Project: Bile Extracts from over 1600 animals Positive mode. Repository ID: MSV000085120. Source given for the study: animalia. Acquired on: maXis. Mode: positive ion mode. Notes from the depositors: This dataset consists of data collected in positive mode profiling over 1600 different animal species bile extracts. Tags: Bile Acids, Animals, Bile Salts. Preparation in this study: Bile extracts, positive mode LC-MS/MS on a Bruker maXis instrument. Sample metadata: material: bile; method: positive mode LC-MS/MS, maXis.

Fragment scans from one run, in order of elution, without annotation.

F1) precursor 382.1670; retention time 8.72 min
| Mass | I(rel) |
| :--- | :--- |
| 165.978 | 21 |
| 166.984 | 19 |
| 167.977 | 2 |
| 179.993 | 39 |
| 181.000 | 29 |
| 181.987 | 5 |
| 199.964 | 100 |
| 200.967 | 12 |
| 201.958 | 11 |
| 213.980 | 95 |
| 214.982 | 12 |
| 215.978 | 10 |
| 284.294 | 2 |
| 298.308 | 45 |
| 299.311 | 13 |
| 380.386 | 10 |

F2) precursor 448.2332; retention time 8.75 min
| Mass | I(rel) |
| :--- | :--- |
| 109.100 | 3 |
| 149.021 | 5 |
| 150.055 | 5 |
| 167.993 | 100 |
| 168.999 | 9 |
| 169.988 | 8 |
| 178.086 | 7 |
| 179.992 | 6 |
| 183.119 | 3 |
| 195.112 | 3 |
| 209.131 | 9 |
| 210.138 | 4 |
| 223.146 | 4 |
| 251.170 | 4 |
| 279.212 | 8 |
| 280.213 | 10 |
| 281.229 | 5 |
| 448.237 | 22 |

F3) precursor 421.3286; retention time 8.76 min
| Mass | I(rel) |
| :--- | :--- |
| 145.098 | 10 |
| 167.992 | 100 |
| 168.995 | 13 |
| 169.989 | 11 |
| 171.115 | 12 |
| 173.134 | 11 |
| 175.149 | 8 |
| 185.129 | 11 |
| 186.128 | 7 |
| 187.146 | 7 |
| 197.132 | 7 |
| 199.143 | 11 |
| 201.166 | 7 |
| 213.158 | 8 |
| 253.194 | 10 |
| 255.210 | 23 |
| 257.223 | 12 |
| 421.326 | 10 |

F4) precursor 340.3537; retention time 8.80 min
| Mass | I(rel) |
| :--- | :--- |
| 102.089 | 1 |
| 111.074 | 1 |
| 114.091 | 1 |
| 116.105 | 5 |
| 130.117 | 2 |
| 158.147 | 1 |
| 212.199 | 1 |
| 214.222 | 1 |
| 256.260 | 14 |
| 257.263 | 3 |
| 258.275 | 1 |
| 284.290 | 1 |
| 321.309 | 1 |
| 338.276 | 1 |
| 338.339 | 2 |
| 340.355 | 100 |

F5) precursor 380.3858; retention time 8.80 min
| Mass | I(rel) |
| :--- | :--- |
| 165.977 | 7 |
| 166.984 | 8 |
| 179.991 | 27 |
| 181.001 | 22 |
| 199.964 | 36 |
| 200.963 | 3 |
| 213.980 | 76 |
| 214.980 | 6 |
| 298.307 | 100 |
| 299.312 | 14 |
| 378.280 | 2 |
| 380.383 | 21 |

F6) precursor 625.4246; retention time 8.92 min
| Mass | I(rel) |
| :--- | :--- |
| 125.991 | 4 |
| 167.978 | 5 |
| 321.124 | 3 |
| 325.210 | 5 |
| 341.212 | 6 |
| 353.959 | 4 |
| 393.957 | 3 |
| 413.970 | 4 |
| 477.987 | 5 |
| 478.991 | 3 |
| 540.009 | 13 |
| 558.023 | 4 |
| 621.887 | 3 |
| 621.927 | 8 |
| 622.030 | 67 |
| 623.027 | 22 |
| 623.409 | 11 |
| 625.424 | 100 |

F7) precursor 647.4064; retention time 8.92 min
| Mass | I(rel) |
| :--- | :--- |
| 105.060 | 8 |
| 167.991 | 12 |
| 229.079 | 9 |
| 264.256 | 7 |
| 345.187 | 13 |
| 347.139 | 6 |
| 347.196 | 54 |
| 348.199 | 15 |
| 363.108 | 6 |
| 363.192 | 18 |
| 364.203 | 6 |
| 365.208 | 10 |
| 511.422 | 7 |
| 527.406 | 10 |
| 587.428 | 15 |
| 644.447 | 6 |
| 645.465 | 8 |
| 647.398 | 100 |

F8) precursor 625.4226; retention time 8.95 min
| Mass | I(rel) |
| :--- | :--- |
| 167.989 | 1 |
| 216.920 | 1 |
| 311.296 | 2 |
| 325.206 | 1 |
| 331.952 | 1 |
| 340.354 | 2 |
| 341.208 | 1 |
| 393.962 | 1 |
| 413.977 | 1 |
| 475.991 | 1 |
| 477.997 | 1 |
| 540.002 | 2 |
| 541.008 | 1 |
| 558.016 | 1 |
| 622.029 | 19 |
| 623.033 | 4 |
| 623.391 | 2 |
| 625.422 | 100 |

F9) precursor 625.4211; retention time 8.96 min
| Mass | I(rel) |
| :--- | :--- |
| 167.991 | 1 |
| 311.287 | 1 |
| 325.210 | 2 |
| 340.354 | 1 |
| 341.206 | 1 |
| 393.971 | 1 |
| 540.013 | 2 |
| 558.018 | 1 |
| 622.023 | 7 |
| 623.029 | 3 |
| 623.414 | 1 |
| 625.421 | 100 |

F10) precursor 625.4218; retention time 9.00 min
| Mass | I(rel) |
| :--- | :--- |
| 226.954 | 2 |
| 311.295 | 3 |
| 311.951 | 1 |
| 325.214 | 2 |
| 340.355 | 6 |
| 341.195 | 2 |
| 455.977 | 1 |
| 456.003 | 2 |
| 456.298 | 6 |
| 457.304 | 1 |
| 477.992 | 2 |
| 540.005 | 5 |
| 558.005 | 2 |
| 621.944 | 4 |
| 622.032 | 22 |
| 623.037 | 6 |
| 623.388 | 2 |
| 625.422 | 100 |

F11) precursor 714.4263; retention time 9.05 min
| Mass | I(rel) |
| :--- | :--- |
| 119.082 | 3 |
| 265.156 | 59 |
| 266.160 | 10 |
| 343.202 | 100 |
| 344.207 | 26 |
| 345.210 | 4 |
| 647.400 | 5 |
| 648.402 | 3 |
| 714.421 | 3 |

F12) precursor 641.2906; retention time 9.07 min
| Mass | I(rel) |
| :--- | :--- |
| 106.031 | 13 |
| 138.003 | 100 |
| 140.002 | 10 |
| 147.113 | 14 |
| 163.146 | 12 |
| 169.065 | 14 |
| 245.224 | 52 |
| 261.217 | 14 |
| 263.233 | 43 |
| 264.240 | 10 |
| 267.211 | 13 |
| 277.198 | 12 |
| 295.205 | 69 |
| 296.213 | 15 |
| 308.295 | 34 |
| 313.218 | 11 |
| 369.277 | 38 |
| 442.331 | 25 |

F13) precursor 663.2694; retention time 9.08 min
| Mass | I(rel) |
| :--- | :--- |
| 106.028 | 15 |
| 158.976 | 18 |
| 245.215 | 11 |
| 263.233 | 14 |
| 292.981 | 100 |
| 293.986 | 11 |
| 294.983 | 13 |
| 324.953 | 77 |
| 325.959 | 15 |
| 326.944 | 15 |
| 359.281 | 25 |
| 442.331 | 97 |
| 443.340 | 25 |
| 464.312 | 30 |
| 465.321 | 11 |
| 496.291 | 16 |
| 661.492 | 16 |
| 663.272 | 94 |

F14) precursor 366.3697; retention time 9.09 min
| Mass | I(rel) |
| :--- | :--- |
| 165.972 | 2 |
| 166.982 | 4 |
| 167.993 | 4 |
| 184.887 | 3 |
| 199.967 | 29 |
| 200.966 | 2 |
| 284.239 | 6 |
| 284.291 | 100 |
| 285.295 | 17 |
| 364.356 | 7 |
| 366.371 | 22 |

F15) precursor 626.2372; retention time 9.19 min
| Mass | I(rel) |
| :--- | :--- |
| 119.996 | 12 |
| 122.008 | 10 |
| 163.030 | 68 |
| 167.994 | 30 |
| 227.141 | 11 |
| 245.110 | 31 |
| 264.271 | 8 |
| 319.222 | 9 |
| 324.230 | 16 |
| 325.215 | 13 |
| 377.171 | 33 |
| 458.312 | 100 |
| 459.247 | 89 |
| 459.309 | 30 |
| 460.252 | 29 |
| 460.308 | 10 |
| 461.248 | 15 |
| 623.039 | 11 |

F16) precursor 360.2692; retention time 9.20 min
| Mass | I(rel) |
| :--- | :--- |
| 109.099 | 5 |
| 113.039 | 8 |
| 158.960 | 9 |
| 162.026 | 5 |
| 246.113 | 5 |
| 340.352 | 6 |
| 358.360 | 13 |
| 360.267 | 100 |

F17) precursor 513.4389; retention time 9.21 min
| Mass | I(rel) |
| :--- | :--- |
| 105.071 | 7 |
| 107.084 | 6 |
| 109.101 | 7 |
| 161.133 | 6 |
| 166.086 | 7 |
| 229.163 | 14 |
| 256.261 | 5 |
| 266.278 | 26 |
| 283.264 | 10 |
| 284.297 | 7 |
| 307.258 | 8 |
| 345.245 | 8 |
| 346.250 | 6 |
| 347.267 | 5 |
| 388.354 | 27 |
| 389.359 | 7 |
| 442.394 | 5 |
| 513.435 | 100 |

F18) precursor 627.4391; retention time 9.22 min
| Mass | I(rel) |
| :--- | :--- |
| 122.005 | 7 |
| 163.031 | 16 |
| 167.992 | 15 |
| 216.929 | 6 |
| 245.112 | 11 |
| 325.207 | 17 |
| 343.183 | 7 |
| 377.164 | 8 |
| 458.279 | 21 |
| 458.314 | 34 |
| 459.258 | 14 |
| 459.321 | 14 |
| 460.248 | 6 |
| 460.295 | 8 |
| 624.467 | 11 |
| 625.424 | 56 |
| 625.633 | 8 |
| 627.441 | 100 |

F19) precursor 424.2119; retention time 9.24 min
| Mass | I(rel) |
| :--- | :--- |
| 105.071 | 10 |
| 107.085 | 6 |
| 119.084 | 12 |
| 133.101 | 12 |
| 135.116 | 8 |
| 145.101 | 7 |
| 147.113 | 15 |
| 149.134 | 7 |
| 163.150 | 7 |
| 167.993 | 100 |
| 168.996 | 11 |
| 169.988 | 13 |
| 173.132 | 6 |
| 187.148 | 8 |
| 189.169 | 8 |
| 201.166 | 24 |
| 257.226 | 43 |
| 422.377 | 10 |

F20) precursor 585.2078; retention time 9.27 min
| Mass | I(rel) |
| :--- | :--- |
| 98.098 | 2 |
| 167.994 | 15 |
| 173.130 | 3 |
| 179.996 | 5 |
| 200.956 | 2 |
| 205.063 | 2 |
| 242.848 | 3 |
| 244.982 | 3 |
| 252.884 | 3 |
| 296.138 | 2 |
| 416.253 | 3 |
| 418.221 | 100 |
| 419.147 | 3 |
| 419.221 | 28 |
| 420.228 | 12 |
| 421.223 | 2 |
| 583.327 | 2 |
| 583.461 | 6 |

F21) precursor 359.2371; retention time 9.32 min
| Mass | I(rel) |
| :--- | :--- |
| 106.086 | 6 |
| 248.126 | 8 |
| 259.133 | 6 |
| 359.239 | 100 |

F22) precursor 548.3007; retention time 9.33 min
| Mass | I(rel) |
| :--- | :--- |
| 95.084 | 16 |
| 131.081 | 12 |
| 147.099 | 12 |
| 152.013 | 15 |
| 167.989 | 56 |
| 170.999 | 14 |
| 173.130 | 21 |
| 175.041 | 14 |
| 218.920 | 15 |
| 246.092 | 16 |
| 298.350 | 13 |
| 354.982 | 12 |
| 417.166 | 13 |
| 461.344 | 16 |
| 545.451 | 15 |
| 546.129 | 17 |
| 546.393 | 12 |
| 548.302 | 100 |

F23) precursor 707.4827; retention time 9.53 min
| Mass | I(rel) |
| :--- | :--- |
| 113.045 | 2 |
| 117.076 | 2 |
| 131.088 | 3 |
| 135.118 | 2 |
| 163.036 | 3 |
| 200.954 | 9 |
| 226.951 | 3 |
| 325.215 | 5 |
| 399.242 | 3 |
| 639.497 | 100 |
| 640.498 | 55 |
| 641.435 | 2 |
| 641.497 | 11 |
| 645.558 | 3 |
| 649.373 | 3 |
| 704.460 | 3 |
| 704.522 | 4 |
| 705.525 | 3 |

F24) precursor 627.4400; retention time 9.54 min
| Mass | I(rel) |
| :--- | :--- |
| 95.090 | 3 |
| 152.021 | 3 |
| 167.991 | 7 |
| 197.130 | 4 |
| 311.298 | 4 |
| 323.205 | 4 |
| 325.215 | 3 |
| 340.362 | 5 |
| 343.207 | 5 |
| 445.229 | 4 |
| 562.472 | 4 |
| 624.032 | 4 |
| 625.373 | 3 |
| 625.440 | 9 |
| 625.491 | 6 |
| 625.612 | 5 |
| 625.649 | 5 |
| 627.442 | 100 |

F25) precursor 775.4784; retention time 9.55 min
| Mass | I(rel) |
| :--- | :--- |
| 167.994 | 13 |
| 168.990 | 4 |
| 224.052 | 3 |
| 269.092 | 3 |
| 319.114 | 3 |
| 418.263 | 3 |
| 429.249 | 3 |
| 590.415 | 3 |
| 639.495 | 100 |
| 640.504 | 48 |
| 641.514 | 14 |
| 649.367 | 3 |
| 649.422 | 5 |
| 717.577 | 4 |
| 772.610 | 3 |
| 773.353 | 3 |
| 773.595 | 4 |

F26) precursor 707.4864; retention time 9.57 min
| Mass | I(rel) |
| :--- | :--- |
| 98.096 | 3 |
| 113.118 | 3 |
| 167.996 | 5 |
| 184.074 | 5 |
| 200.953 | 3 |
| 281.190 | 4 |
| 325.213 | 4 |
| 574.457 | 4 |
| 639.343 | 5 |
| 639.386 | 7 |
| 639.499 | 100 |
| 640.496 | 38 |
| 641.380 | 3 |
| 641.488 | 11 |
| 642.452 | 5 |
| 649.412 | 3 |
| 704.528 | 4 |
| 705.550 | 8 |

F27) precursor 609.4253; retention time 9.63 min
| Mass | I(rel) |
| :--- | :--- |
| 129.057 | 10 |
| 167.995 | 8 |
| 200.953 | 27 |
| 205.134 | 6 |
| 226.125 | 8 |
| 226.162 | 30 |
| 226.957 | 11 |
| 227.160 | 6 |
| 308.236 | 22 |
| 308.281 | 6 |
| 311.314 | 7 |
| 347.158 | 6 |
| 355.072 | 7 |
| 443.252 | 9 |
| 444.387 | 7 |
| 445.242 | 7 |
| 446.255 | 15 |
| 609.427 | 100 |

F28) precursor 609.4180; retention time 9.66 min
| Mass | I(rel) |
| :--- | :--- |
| 121.103 | 7 |
| 152.014 | 5 |
| 166.988 | 7 |
| 167.991 | 28 |
| 168.992 | 6 |
| 200.954 | 25 |
| 226.160 | 12 |
| 226.948 | 6 |
| 227.168 | 7 |
| 308.242 | 13 |
| 443.251 | 8 |
| 444.254 | 11 |
| 446.189 | 15 |
| 446.251 | 100 |
| 465.186 | 5 |
| 606.461 | 5 |
| 607.423 | 12 |
| 609.423 | 91 |

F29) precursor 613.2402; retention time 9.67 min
| Mass | I(rel) |
| :--- | :--- |
| 117.062 | 4 |
| 121.100 | 4 |
| 129.067 | 4 |
| 145.106 | 4 |
| 157.097 | 4 |
| 166.990 | 4 |
| 167.994 | 18 |
| 169.996 | 3 |
| 444.230 | 12 |
| 446.253 | 100 |
| 447.182 | 4 |
| 447.252 | 33 |
| 448.240 | 10 |
| 546.466 | 4 |
| 610.287 | 3 |
| 610.423 | 6 |
| 610.454 | 6 |
| 611.441 | 9 |

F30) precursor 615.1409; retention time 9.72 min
| Mass | I(rel) |
| :--- | :--- |
| 131.087 | 4 |
| 143.087 | 7 |
| 157.103 | 6 |
| 167.050 | 4 |
| 167.996 | 8 |
| 239.093 | 6 |
| 241.090 | 4 |
| 285.001 | 4 |
| 299.064 | 5 |
| 303.016 | 4 |
| 355.065 | 7 |
| 356.076 | 6 |
| 357.068 | 5 |
| 446.250 | 22 |
| 447.245 | 6 |
| 546.480 | 4 |
| 613.467 | 6 |
| 615.141 | 100 |

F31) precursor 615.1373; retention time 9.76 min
| Mass | I(rel) |
| :--- | :--- |
| 167.052 | 7 |
| 167.995 | 16 |
| 181.099 | 6 |
| 239.093 | 9 |
| 240.097 | 7 |
| 241.100 | 8 |
| 287.008 | 8 |
| 299.045 | 5 |
| 300.063 | 8 |
| 301.039 | 5 |
| 303.019 | 5 |
| 355.071 | 6 |
| 357.059 | 13 |
| 446.259 | 16 |
| 447.261 | 6 |
| 613.415 | 15 |
| 613.479 | 33 |
| 615.137 | 100 |

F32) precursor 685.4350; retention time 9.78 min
| Mass | I(rel) |
| :--- | :--- |
| 685.435 | 100 |

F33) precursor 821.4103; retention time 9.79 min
| Mass | I(rel) |
| :--- | :--- |
| 685.432 | 100 |
| 686.298 | 3 |
| 686.442 | 49 |
| 687.366 | 4 |
| 687.437 | 13 |
| 688.408 | 2 |
| 726.466 | 2 |

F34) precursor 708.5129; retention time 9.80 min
| Mass | I(rel) |
| :--- | :--- |
| 362.342 | 7 |
| 439.205 | 25 |
| 440.200 | 7 |
| 495.182 | 7 |
| 495.264 | 98 |
| 496.252 | 24 |
| 551.325 | 100 |
| 552.336 | 40 |
| 553.328 | 13 |
| 607.256 | 7 |
| 607.394 | 52 |
| 608.397 | 17 |
| 609.405 | 9 |
| 639.429 | 8 |
| 639.491 | 15 |
| 640.501 | 8 |
| 663.455 | 31 |
| 664.448 | 17 |

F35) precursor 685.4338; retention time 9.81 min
| Mass | I(rel) |
| :--- | :--- |
| 615.493 | 1 |
| 685.433 | 100 |

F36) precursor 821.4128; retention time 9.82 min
| Mass | I(rel) |
| :--- | :--- |
| 158.180 | 3 |
| 158.964 | 22 |
| 167.084 | 2 |
| 193.097 | 3 |
| 226.949 | 12 |
| 362.332 | 2 |
| 615.492 | 8 |
| 616.486 | 4 |
| 685.129 | 2 |
| 685.293 | 7 |
| 685.438 | 100 |
| 686.210 | 2 |
| 686.437 | 45 |
| 687.339 | 3 |
| 687.437 | 17 |
| 726.468 | 2 |
| 727.399 | 3 |
| 751.361 | 4 |

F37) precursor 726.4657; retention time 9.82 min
| Mass | I(rel) |
| :--- | :--- |
| 685.433 | 100 |
| 686.436 | 44 |
| 687.440 | 12 |

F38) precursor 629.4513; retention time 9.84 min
| Mass | I(rel) |
| :--- | :--- |
| 134.101 | 1 |
| 325.208 | 1 |
| 327.176 | 1 |
| 327.212 | 1 |
| 330.212 | 1 |
| 332.262 | 1 |
| 332.293 | 1 |
| 343.215 | 1 |
| 459.266 | 1 |
| 462.415 | 1 |
| 559.519 | 1 |
| 560.522 | 1 |
| 563.457 | 2 |
| 564.475 | 1 |
| 626.612 | 1 |
| 627.434 | 4 |
| 627.541 | 1 |
| 629.452 | 100 |

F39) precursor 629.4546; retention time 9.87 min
| Mass | I(rel) |
| :--- | :--- |
| 167.991 | 1 |
| 296.247 | 1 |
| 308.306 | 2 |
| 323.264 | 1 |
| 325.212 | 2 |
| 332.288 | 2 |
| 444.706 | 1 |
| 460.273 | 3 |
| 463.263 | 1 |
| 563.480 | 2 |
| 626.640 | 3 |
| 627.430 | 2 |
| 627.521 | 1 |
| 629.454 | 100 |

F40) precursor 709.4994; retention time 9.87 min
| Mass | I(rel) |
| :--- | :--- |
| 330.282 | 5 |
| 362.341 | 7 |
| 495.259 | 9 |
| 496.265 | 5 |
| 551.321 | 9 |
| 552.331 | 4 |
| 607.390 | 10 |
| 608.397 | 3 |
| 641.401 | 7 |
| 641.510 | 100 |
| 642.363 | 3 |
| 642.513 | 44 |
| 643.524 | 10 |
| 644.518 | 4 |
| 651.433 | 4 |
| 663.440 | 3 |
| 706.526 | 16 |
| 707.524 | 11 |

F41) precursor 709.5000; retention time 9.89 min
| Mass | I(rel) |
| :--- | :--- |
| 327.216 | 4 |
| 330.277 | 5 |
| 362.340 | 7 |
| 495.260 | 5 |
| 496.268 | 3 |
| 551.328 | 6 |
| 607.336 | 3 |
| 607.383 | 5 |
| 640.452 | 3 |
| 641.512 | 100 |
| 642.410 | 5 |
| 642.513 | 44 |
| 643.510 | 10 |
| 651.436 | 4 |
| 652.442 | 4 |
| 663.456 | 6 |
| 706.525 | 11 |
| 707.517 | 7 |

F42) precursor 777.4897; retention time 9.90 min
| Mass | I(rel) |
| :--- | :--- |
| 116.065 | 4 |
| 151.108 | 3 |
| 158.962 | 4 |
| 189.164 | 3 |
| 201.163 | 4 |
| 393.284 | 4 |
| 551.339 | 4 |
| 552.339 | 3 |
| 607.359 | 3 |
| 641.516 | 100 |
| 642.431 | 6 |
| 642.519 | 38 |
| 643.470 | 4 |
| 643.520 | 16 |
| 651.432 | 6 |
| 652.434 | 4 |
| 652.462 | 4 |
| 775.564 | 4 |

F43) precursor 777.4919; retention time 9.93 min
| Mass | I(rel) |
| :--- | :--- |
| 115.093 | 6 |
| 158.958 | 12 |
| 161.131 | 6 |
| 225.035 | 6 |
| 226.954 | 7 |
| 381.224 | 6 |
| 518.877 | 6 |
| 551.318 | 6 |
| 641.358 | 7 |
| 641.513 | 100 |
| 642.373 | 7 |
| 642.512 | 64 |
| 643.474 | 6 |
| 643.540 | 6 |
| 651.447 | 10 |
| 652.424 | 7 |
| 663.461 | 8 |
| 775.609 | 8 |

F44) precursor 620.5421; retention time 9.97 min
| Mass | I(rel) |
| :--- | :--- |
| 95.083 | 39 |
| 133.098 | 34 |
| 158.957 | 22 |
| 161.134 | 21 |
| 167.995 | 66 |
| 240.170 | 20 |
| 248.982 | 17 |
| 269.934 | 19 |
| 289.942 | 21 |
| 309.954 | 22 |
| 393.963 | 53 |
| 413.983 | 18 |
| 477.986 | 35 |
| 540.010 | 100 |
| 551.491 | 17 |
| 558.012 | 36 |
| 618.483 | 37 |
| 620.534 | 37 |

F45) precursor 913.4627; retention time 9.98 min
| Mass | I(rel) |
| :--- | :--- |
| 158.962 | 30 |
| 167.994 | 4 |
| 226.949 | 100 |
| 227.957 | 5 |
| 248.173 | 4 |
| 294.935 | 11 |
| 343.216 | 4 |
| 641.519 | 4 |
| 787.403 | 4 |
| 850.692 | 4 |

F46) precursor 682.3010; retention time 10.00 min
| Mass | I(rel) |
| :--- | :--- |
| 163.032 | 82 |
| 216.922 | 6 |
| 245.108 | 55 |
| 283.211 | 6 |
| 380.299 | 9 |
| 381.304 | 7 |
| 433.229 | 38 |
| 434.235 | 10 |
| 435.246 | 7 |
| 487.329 | 6 |
| 515.218 | 6 |
| 515.311 | 100 |
| 516.320 | 22 |
| 517.306 | 20 |
| 615.494 | 45 |
| 616.496 | 24 |
| 617.511 | 6 |
| 682.305 | 6 |

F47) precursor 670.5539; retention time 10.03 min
| Mass | I(rel) |
| :--- | :--- |
| 105.068 | 10 |
| 107.083 | 8 |
| 109.097 | 9 |
| 117.067 | 13 |
| 131.082 | 12 |
| 143.085 | 12 |
| 155.080 | 8 |
| 167.994 | 100 |
| 169.985 | 13 |
| 171.119 | 8 |
| 183.118 | 11 |
| 504.294 | 75 |
| 505.302 | 22 |
| 506.285 | 11 |
| 600.503 | 10 |
| 667.544 | 9 |
| 668.541 | 9 |
| 670.552 | 40 |

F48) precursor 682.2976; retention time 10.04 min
| Mass | I(rel) |
| :--- | :--- |
| 163.031 | 100 |
| 165.033 | 9 |
| 245.101 | 26 |
| 283.195 | 9 |
| 308.290 | 10 |
| 386.340 | 9 |
| 433.227 | 37 |
| 434.236 | 10 |
| 515.206 | 11 |
| 515.305 | 79 |
| 516.280 | 10 |
| 516.319 | 40 |
| 517.269 | 8 |
| 517.310 | 15 |
| 615.409 | 12 |
| 615.487 | 44 |
| 616.484 | 26 |
| 682.308 | 10 |

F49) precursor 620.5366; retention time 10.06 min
| Mass | I(rel) |
| :--- | :--- |
| 105.071 | 19 |
| 119.078 | 26 |
| 121.102 | 31 |
| 133.100 | 27 |
| 135.122 | 24 |
| 147.122 | 19 |
| 161.137 | 21 |
| 175.146 | 22 |
| 187.149 | 19 |
| 229.176 | 17 |
| 415.980 | 22 |
| 475.981 | 27 |
| 477.983 | 43 |
| 540.006 | 90 |
| 550.501 | 19 |
| 558.011 | 25 |
| 618.529 | 20 |
| 620.529 | 100 |

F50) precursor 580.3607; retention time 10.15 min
| Mass | I(rel) |
| :--- | :--- |
| 145.103 | 7 |
| 157.103 | 10 |
| 167.993 | 100 |
| 169.002 | 9 |
| 169.987 | 6 |
| 175.143 | 8 |
| 187.153 | 6 |
| 243.941 | 7 |
| 301.209 | 23 |
| 319.098 | 5 |
| 324.816 | 5 |
| 327.227 | 31 |
| 328.221 | 5 |
| 336.330 | 5 |
| 395.356 | 7 |
| 562.301 | 5 |
| 562.349 | 6 |
| 577.465 | 8 |

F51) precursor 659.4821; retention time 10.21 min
| Mass | I(rel) |
| :--- | :--- |
| 112.113 | 7 |
| 167.993 | 10 |
| 180.109 | 5 |
| 207.062 | 6 |
| 226.948 | 8 |
| 260.947 | 6 |
| 261.160 | 6 |
| 301.220 | 9 |
| 335.250 | 7 |
| 591.397 | 6 |
| 591.493 | 100 |
| 592.395 | 7 |
| 592.470 | 28 |
| 592.508 | 22 |
| 593.491 | 6 |
| 601.484 | 6 |
| 657.500 | 9 |
| 657.563 | 7 |

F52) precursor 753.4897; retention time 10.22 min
| Mass | I(rel) |
| :--- | :--- |
| 158.956 | 7 |
| 191.036 | 4 |
| 277.078 | 4 |
| 349.201 | 4 |
| 362.328 | 4 |
| 368.260 | 6 |
| 379.326 | 4 |
| 384.332 | 4 |
| 450.327 | 5 |
| 585.350 | 4 |
| 587.485 | 4 |
| 617.418 | 8 |
| 617.510 | 100 |
| 618.425 | 6 |
| 618.516 | 34 |
| 619.505 | 12 |
| 686.475 | 5 |
| 750.540 | 4 |

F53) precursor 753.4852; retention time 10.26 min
| Mass | I(rel) |
| :--- | :--- |
| 117.073 | 3 |
| 143.089 | 4 |
| 149.130 | 3 |
| 158.959 | 3 |
| 197.130 | 3 |
| 245.106 | 3 |
| 309.162 | 3 |
| 451.348 | 3 |
| 585.346 | 4 |
| 615.505 | 5 |
| 617.361 | 4 |
| 617.423 | 12 |
| 617.508 | 100 |
| 618.415 | 5 |
| 618.516 | 36 |
| 619.495 | 8 |
| 686.597 | 2 |

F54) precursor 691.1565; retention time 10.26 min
| Mass | I(rel) |
| :--- | :--- |
| 106.029 | 5 |
| 112.109 | 4 |
| 158.968 | 6 |
| 201.155 | 6 |
| 216.903 | 4 |
| 226.947 | 9 |
| 297.190 | 4 |
| 306.233 | 5 |
| 307.230 | 5 |
| 384.318 | 5 |
| 388.296 | 8 |
| 391.378 | 5 |
| 620.509 | 5 |
| 687.410 | 5 |
| 689.008 | 5 |
| 689.154 | 100 |
| 689.455 | 4 |
| 691.150 | 74 |

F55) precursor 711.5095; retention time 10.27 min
| Mass | I(rel) |
| :--- | :--- |
| 163.002 | 4 |
| 163.032 | 6 |
| 167.999 | 5 |
| 245.107 | 5 |
| 327.217 | 10 |
| 426.242 | 5 |
| 459.244 | 5 |
| 541.331 | 4 |
| 641.496 | 4 |
| 643.422 | 9 |
| 643.527 | 100 |
| 644.525 | 30 |
| 645.470 | 4 |
| 645.523 | 11 |
| 646.516 | 4 |
| 708.555 | 4 |
| 709.321 | 4 |
| 709.610 | 5 |

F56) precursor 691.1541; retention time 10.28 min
| Mass | I(rel) |
| :--- | :--- |
| 158.965 | 7 |
| 161.130 | 8 |
| 216.921 | 8 |
| 226.949 | 13 |
| 316.210 | 7 |
| 318.320 | 8 |
| 362.019 | 8 |
| 362.337 | 9 |
| 390.376 | 8 |
| 402.332 | 7 |
| 580.520 | 6 |
| 619.526 | 11 |
| 687.484 | 9 |
| 688.583 | 7 |
| 688.921 | 8 |
| 689.015 | 7 |
| 689.164 | 100 |
| 691.145 | 72 |

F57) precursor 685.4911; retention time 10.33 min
| Mass | I(rel) |
| :--- | :--- |
| 163.026 | 9 |
| 167.056 | 14 |
| 167.993 | 8 |
| 200.951 | 6 |
| 207.029 | 8 |
| 226.949 | 11 |
| 239.099 | 14 |
| 240.096 | 6 |
| 355.063 | 12 |
| 359.016 | 23 |
| 617.340 | 6 |
| 617.503 | 100 |
| 618.418 | 7 |
| 618.463 | 14 |
| 618.502 | 24 |
| 619.496 | 11 |
| 682.503 | 8 |
| 682.561 | 11 |

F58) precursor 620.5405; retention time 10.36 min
| Mass | I(rel) |
| :--- | :--- |
| 133.100 | 19 |
| 137.122 | 19 |
| 147.116 | 28 |
| 291.928 | 19 |
| 313.278 | 17 |
| 331.951 | 20 |
| 393.970 | 21 |
| 455.979 | 35 |
| 457.988 | 17 |
| 475.987 | 24 |
| 477.981 | 56 |
| 540.005 | 100 |
| 541.009 | 17 |
| 558.015 | 15 |
| 617.460 | 16 |
| 618.407 | 15 |
| 618.538 | 20 |
| 620.540 | 32 |

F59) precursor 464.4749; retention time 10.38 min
| Mass | I(rel) |
| :--- | :--- |
| 95.086 | 4 |
| 97.067 | 3 |
| 102.092 | 8 |
| 158.965 | 6 |
| 167.948 | 3 |
| 172.168 | 3 |
| 256.188 | 3 |
| 257.270 | 3 |
| 275.884 | 4 |
| 382.315 | 8 |
| 382.404 | 100 |
| 383.402 | 39 |
| 384.407 | 3 |
| 397.208 | 3 |

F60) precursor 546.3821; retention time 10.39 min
| Mass | I(rel) |
| :--- | :--- |
| 167.900 | 10 |
| 167.991 | 100 |
| 168.992 | 11 |
| 169.988 | 15 |
| 179.995 | 6 |
| 196.159 | 5 |
| 543.468 | 8 |
| 544.474 | 7 |

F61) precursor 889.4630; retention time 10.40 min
| Mass | I(rel) |
| :--- | :--- |
| 133.990 | 7 |
| 158.965 | 49 |
| 200.941 | 6 |
| 224.150 | 6 |
| 226.883 | 5 |
| 226.949 | 100 |
| 270.973 | 6 |
| 294.919 | 11 |
| 323.089 | 6 |
| 378.931 | 5 |
| 389.302 | 6 |
| 447.918 | 6 |
| 617.516 | 8 |
| 822.574 | 6 |
| 824.656 | 6 |
| 886.659 | 6 |
| 887.739 | 7 |

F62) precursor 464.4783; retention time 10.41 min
| Mass | I(rel) |
| :--- | :--- |
| 116.105 | 4 |
| 131.121 | 5 |
| 158.032 | 4 |
| 167.996 | 4 |
| 298.305 | 5 |
| 382.398 | 100 |
| 383.405 | 41 |
| 384.414 | 5 |
| 464.482 | 64 |

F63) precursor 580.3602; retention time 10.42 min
| Mass | I(rel) |
| :--- | :--- |
| 97.072 | 6 |
| 108.092 | 8 |
| 121.063 | 5 |
| 135.087 | 5 |
| 149.133 | 5 |
| 158.964 | 12 |
| 159.119 | 8 |
| 167.993 | 100 |
| 169.001 | 7 |
| 169.990 | 14 |
| 171.113 | 7 |
| 201.134 | 7 |
| 213.167 | 7 |
| 223.157 | 6 |
| 412.376 | 5 |
| 413.381 | 8 |
| 578.376 | 5 |
| 578.664 | 5 |

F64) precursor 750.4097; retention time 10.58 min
| Mass | I(rel) |
| :--- | :--- |
| 167.993 | 6 |
| 216.935 | 5 |
| 226.959 | 12 |
| 271.090 | 4 |
| 327.133 | 4 |
| 346.150 | 4 |
| 491.336 | 4 |
| 617.524 | 8 |
| 693.348 | 7 |
| 709.175 | 6 |
| 709.219 | 5 |
| 709.291 | 20 |
| 709.381 | 100 |
| 710.259 | 5 |
| 710.393 | 53 |
| 711.388 | 38 |
| 712.383 | 17 |
| 750.402 | 4 |

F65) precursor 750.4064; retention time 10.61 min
| Mass | I(rel) |
| :--- | :--- |
| 132.986 | 5 |
| 156.990 | 6 |
| 216.906 | 6 |
| 226.953 | 20 |
| 270.975 | 14 |
| 284.266 | 5 |
| 296.104 | 5 |
| 448.221 | 5 |
| 613.475 | 9 |
| 617.516 | 13 |
| 693.356 | 6 |
| 709.246 | 6 |
| 709.384 | 100 |
| 710.389 | 51 |
| 711.384 | 50 |
| 712.317 | 9 |
| 712.386 | 11 |
| 713.400 | 7 |

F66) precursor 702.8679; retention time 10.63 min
| Mass | I(rel) |
| :--- | :--- |
| 105.028 | 2 |
| 158.964 | 23 |
| 167.993 | 8 |
| 200.952 | 3 |
| 216.919 | 2 |
| 226.853 | 2 |
| 226.951 | 100 |
| 227.959 | 5 |
| 228.957 | 5 |
| 294.935 | 6 |
| 362.343 | 4 |
| 362.758 | 3 |
| 362.921 | 10 |
| 369.361 | 3 |
| 430.918 | 4 |
| 448.244 | 5 |
| 633.536 | 3 |
| 700.711 | 2 |

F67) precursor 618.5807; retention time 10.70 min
| Mass | I(rel) |
| :--- | :--- |
| 114.086 | 24 |
| 129.053 | 37 |
| 153.167 | 18 |
| 167.991 | 26 |
| 179.094 | 18 |
| 200.951 | 20 |
| 259.949 | 19 |
| 289.939 | 20 |
| 336.321 | 100 |
| 337.307 | 34 |
| 352.935 | 19 |
| 362.339 | 42 |
| 364.356 | 64 |
| 393.971 | 26 |
| 477.984 | 37 |
| 539.926 | 18 |
| 540.008 | 43 |
| 616.568 | 19 |

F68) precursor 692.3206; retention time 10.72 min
| Mass | I(rel) |
| :--- | :--- |
| 158.967 | 5 |
| 200.939 | 8 |
| 216.930 | 5 |
| 218.925 | 6 |
| 226.948 | 20 |
| 308.238 | 100 |
| 309.242 | 38 |
| 310.232 | 6 |
| 358.339 | 5 |
| 390.319 | 93 |
| 391.309 | 24 |
| 392.309 | 12 |
| 393.411 | 5 |
| 409.276 | 5 |
| 525.243 | 5 |
| 525.330 | 51 |
| 526.322 | 14 |
| 527.329 | 10 |

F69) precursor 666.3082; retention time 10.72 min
| Mass | I(rel) |
| :--- | :--- |
| 123.119 | 4 |
| 158.961 | 16 |
| 200.954 | 7 |
| 226.950 | 33 |
| 282.222 | 53 |
| 283.214 | 6 |
| 284.214 | 4 |
| 332.333 | 6 |
| 364.301 | 100 |
| 365.251 | 4 |
| 365.308 | 24 |
| 366.295 | 11 |
| 499.230 | 7 |
| 499.316 | 72 |
| 500.317 | 30 |
| 501.291 | 7 |
| 501.332 | 8 |
| 502.308 | 5 |

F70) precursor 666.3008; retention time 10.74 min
| Mass | I(rel) |
| :--- | :--- |
| 158.963 | 8 |
| 167.998 | 3 |
| 226.948 | 24 |
| 250.252 | 3 |
| 282.224 | 100 |
| 283.225 | 16 |
| 284.230 | 7 |
| 332.327 | 4 |
| 364.299 | 78 |
| 365.301 | 18 |
| 366.272 | 5 |
| 366.303 | 8 |
| 383.250 | 4 |
| 417.241 | 3 |
| 499.312 | 35 |
| 500.316 | 10 |
| 501.319 | 6 |
| 502.311 | 6 |

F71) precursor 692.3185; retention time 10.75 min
| Mass | I(rel) |
| :--- | :--- |
| 158.964 | 6 |
| 210.129 | 6 |
| 216.923 | 16 |
| 224.141 | 5 |
| 226.951 | 20 |
| 294.943 | 6 |
| 308.238 | 98 |
| 309.240 | 14 |
| 310.246 | 6 |
| 390.232 | 5 |
| 390.319 | 100 |
| 391.324 | 24 |
| 392.322 | 7 |
| 392.379 | 7 |
| 525.331 | 34 |
| 526.331 | 13 |
| 527.326 | 9 |
| 528.317 | 5 |

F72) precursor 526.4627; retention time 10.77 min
| Mass | I(rel) |
| :--- | :--- |
| 98.105 | 5 |
| 132.985 | 5 |
| 160.075 | 5 |
| 260.157 | 10 |
| 281.191 | 5 |
| 444.386 | 18 |
| 456.995 | 5 |
| 526.456 | 100 |

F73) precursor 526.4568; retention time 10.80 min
| Mass | I(rel) |
| :--- | :--- |
| 151.073 | 4 |
| 167.990 | 4 |
| 178.085 | 4 |
| 179.094 | 4 |
| 226.953 | 3 |
| 245.145 | 3 |
| 247.162 | 3 |
| 260.138 | 5 |
| 260.170 | 3 |
| 323.037 | 3 |
| 444.320 | 5 |
| 444.385 | 9 |
| 445.390 | 6 |
| 526.461 | 100 |

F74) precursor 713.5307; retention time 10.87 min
| Mass | I(rel) |
| :--- | :--- |
| 125.080 | 6 |
| 158.953 | 6 |
| 158.978 | 7 |
| 191.962 | 9 |
| 226.947 | 15 |
| 301.198 | 6 |
| 628.492 | 6 |
| 645.538 | 100 |
| 646.551 | 47 |
| 647.533 | 17 |
| 648.546 | 6 |
| 710.557 | 8 |
| 711.577 | 6 |
